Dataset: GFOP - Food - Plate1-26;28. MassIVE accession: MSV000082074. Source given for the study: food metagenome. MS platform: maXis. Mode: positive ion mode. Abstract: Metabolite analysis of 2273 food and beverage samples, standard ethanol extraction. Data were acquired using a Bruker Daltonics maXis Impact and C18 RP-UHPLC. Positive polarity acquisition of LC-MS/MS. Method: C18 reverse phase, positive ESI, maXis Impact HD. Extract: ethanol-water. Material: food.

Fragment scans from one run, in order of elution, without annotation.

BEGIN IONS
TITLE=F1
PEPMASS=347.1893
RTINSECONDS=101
123.0441 100
124.0458 8
127.0396 6
165.0542 21
222.1121 31
224.0928 6
293.1887 6
331.1266 9
345.1382 5
END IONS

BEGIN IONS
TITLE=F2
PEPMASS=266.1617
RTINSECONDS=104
70.0659 5
112.1104 24
123.0436 100
124.0477 7
129.1357 15
137.0542 8
165.0551 9
222.1147 27
223.1188 5
END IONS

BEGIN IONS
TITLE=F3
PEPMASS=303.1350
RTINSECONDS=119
177.0561 17
223.0874 7
224.0886 6
241.0992 42
242.0965 10
253.0984 6
267.1201 13
285.1227 100
286.1299 19
303.1340 10
END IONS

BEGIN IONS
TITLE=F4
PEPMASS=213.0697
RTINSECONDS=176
98.9736 5
140.0487 18
167.0593 35
185.0716 100
187.0768 5
213.0665 5
END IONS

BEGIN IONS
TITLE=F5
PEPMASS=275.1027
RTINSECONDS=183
129.0685 7
156.0813 48
159.0920 22
168.0819 18
170.0580 8
183.0916 7
184.0754 100
185.0782 16
194.0644 9
202.0855 63
END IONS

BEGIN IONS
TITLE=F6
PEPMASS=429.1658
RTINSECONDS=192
211.0866 100
212.0915 17
247.0860 18
261.1024 52
278.1048 89
279.1096 28
302.1250 20
345.1232 44
393.1457 48
429.1691 28
END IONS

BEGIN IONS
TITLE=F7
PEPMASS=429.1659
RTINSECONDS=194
211.0860 100
247.0882 29
261.1039 46
278.1045 99
302.1252 21
345.1206 29
393.1432 33
411.1587 19
411.2028 25
429.1699 44
END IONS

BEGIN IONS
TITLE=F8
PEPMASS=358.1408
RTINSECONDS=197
120.0821 10
145.0276 11
156.0808 100
168.0797 10
177.0548 21
178.0569 6
183.0892 14
229.0948 22
285.1261 15
320.1507 6
END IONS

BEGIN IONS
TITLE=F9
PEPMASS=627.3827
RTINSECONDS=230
225.1235 10
243.1340 11
255.1444 21
272.1707 12
535.7605 10
536.2625 7
616.7876 25
617.2887 15
624.0338 11
627.3822 100
END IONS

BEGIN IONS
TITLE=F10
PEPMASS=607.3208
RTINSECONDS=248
145.0493 10
161.1333 5
163.0607 6
194.1017 16
255.2107 19
435.2754 13
574.3758 5
578.4052 19
592.3829 100
593.3875 17
END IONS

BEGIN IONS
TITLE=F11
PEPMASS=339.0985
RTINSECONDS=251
206.0836 18
217.0751 5
235.0853 10
263.0818 100
264.0847 19
265.0962 11
283.1085 19
293.0959 26
311.1023 20
339.0972 6
END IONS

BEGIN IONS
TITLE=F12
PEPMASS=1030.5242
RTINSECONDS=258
163.0627 1
197.1310 1
259.0862 1
339.2028 1
368.2373 1
526.2368 1
1012.5071 4
1027.4990 1
1028.5073 23
1030.5208 100
END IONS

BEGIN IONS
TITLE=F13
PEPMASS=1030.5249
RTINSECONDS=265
197.1280 2
201.0867 1
268.1646 1
298.1357 1
415.3196 1
526.2524 1
565.3007 1
622.2833 1
1028.5045 2
1030.5216 100
END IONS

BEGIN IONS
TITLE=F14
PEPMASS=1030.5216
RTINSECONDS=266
169.1306 1
197.1223 1
240.1380 1
259.0925 1
268.1609 2
397.2137 2
498.2194 2
526.2535 2
1028.4995 2
1030.5208 100
END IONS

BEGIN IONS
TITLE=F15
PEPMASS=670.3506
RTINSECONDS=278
86.0975 19
120.0806 26
225.1221 10
237.1250 5
243.1356 12
281.1147 8
622.0297 97
623.0328 14
632.0020 6
670.3440 100
END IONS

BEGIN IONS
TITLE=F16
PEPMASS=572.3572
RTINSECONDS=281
109.0286 2
151.1128 3
184.0742 4
569.2562 3
570.3473 3
572.3594 100
END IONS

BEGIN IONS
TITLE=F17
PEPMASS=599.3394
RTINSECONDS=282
86.0963 25
153.0175 8
163.0382 11
225.1230 18
237.1323 10
413.2210 8
476.2267 9
596.3449 12
597.3587 19
599.3423 100
END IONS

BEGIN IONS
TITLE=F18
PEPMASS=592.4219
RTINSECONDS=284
255.2009 4
289.0674 3
574.4120 7
589.3128 5
589.3797 5
590.4034 4
592.4196 100
END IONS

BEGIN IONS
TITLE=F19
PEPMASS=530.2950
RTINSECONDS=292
86.0972 95
113.0717 18
120.0817 21
185.1022 36
225.1237 100
225.1686 20
237.1343 76
243.1346 40
254.1625 65
350.2162 33
END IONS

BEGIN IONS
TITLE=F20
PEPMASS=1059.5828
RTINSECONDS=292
163.0582 1
243.1304 1
273.2194 1
350.2205 1
356.2137 1
497.2946 1
687.3475 2
688.3394 1
704.3705 1
1059.5842 100
END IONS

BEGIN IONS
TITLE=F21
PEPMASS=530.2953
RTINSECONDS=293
86.0974 78
113.0685 20
120.0802 21
134.0449 18
185.1028 21
225.1226 62
237.1356 100
243.1309 17
254.1613 51
350.2178 32
END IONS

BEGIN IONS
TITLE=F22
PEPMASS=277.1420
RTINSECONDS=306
205.0762 100
206.0793 9
233.0720 61
251.0834 30
252.0838 7
END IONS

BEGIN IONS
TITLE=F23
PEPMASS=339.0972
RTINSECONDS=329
221.0722 52
237.0675 44
239.0788 13
244.0864 18
249.0655 57
263.1013 18
265.0603 100
266.0637 14
293.0568 66
294.0575 14
END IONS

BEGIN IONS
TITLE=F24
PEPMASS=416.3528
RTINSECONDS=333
145.1003 3
147.1186 3
161.1321 14
162.1360 3
255.2125 14
273.2194 14
274.2251 3
398.3448 21
399.3429 6
416.3522 100
END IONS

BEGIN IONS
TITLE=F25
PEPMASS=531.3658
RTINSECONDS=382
347.2117 2
529.3462 14
531.3663 100
END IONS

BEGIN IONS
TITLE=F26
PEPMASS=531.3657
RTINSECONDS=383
529.3499 18
531.3660 100
END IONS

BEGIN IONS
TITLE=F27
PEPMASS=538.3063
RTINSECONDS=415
104.1062 9
146.9808 7
184.0712 6
337.2694 7
375.2578 5
483.2488 48
484.2527 6
538.3083 100
END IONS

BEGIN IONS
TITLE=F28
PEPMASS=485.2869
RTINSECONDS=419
85.1008 4
123.1155 4
155.0115 9
239.2397 8
257.2454 4
311.2606 15
313.2748 100
314.2769 29
END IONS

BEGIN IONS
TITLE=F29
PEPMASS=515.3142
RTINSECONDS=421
86.0965 4
104.1069 27
146.9817 17
184.0738 4
313.2741 22
314.2770 3
459.2494 100
460.2525 14
478.3299 3
513.3571 6
END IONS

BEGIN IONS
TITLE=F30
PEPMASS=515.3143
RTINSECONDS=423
86.0969 4
104.1072 27
146.9819 18
184.0773 7
313.2737 21
314.2777 4
459.2488 100
460.2533 18
513.3534 27
END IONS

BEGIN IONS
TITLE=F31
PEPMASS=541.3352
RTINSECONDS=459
104.1077 6
487.2788 14
541.3350 100
END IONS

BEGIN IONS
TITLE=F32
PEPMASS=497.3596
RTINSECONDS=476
135.1165 7
184.0689 7
203.0522 11
495.3424 15
497.3586 100
END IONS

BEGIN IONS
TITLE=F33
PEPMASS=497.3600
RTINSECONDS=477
203.0530 12
495.3414 9
497.3642 100
END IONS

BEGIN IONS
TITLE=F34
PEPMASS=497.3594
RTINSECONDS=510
133.0885 4
203.0551 6
239.1477 3
283.1780 4
365.1150 3
495.3420 3
497.3610 100
END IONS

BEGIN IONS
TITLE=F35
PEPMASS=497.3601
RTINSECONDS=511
89.0493 4
89.0588 4
133.0855 17
203.0523 6
283.1814 5
497.3596 100
END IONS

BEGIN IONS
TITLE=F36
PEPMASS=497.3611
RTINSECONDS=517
203.0563 6
497.3588 100
END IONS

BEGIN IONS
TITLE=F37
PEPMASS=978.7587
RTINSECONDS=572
263.2363 3
306.2793 100
307.2818 23
308.2909 5
575.5057 56
576.5069 23
577.5095 7
END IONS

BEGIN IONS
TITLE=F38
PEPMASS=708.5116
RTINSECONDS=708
439.2022 10
495.2661 69
496.2695 19
551.3297 98
552.3339 33
607.3931 100
608.3969 39
609.4006 8
663.4550 90
664.4564 47
END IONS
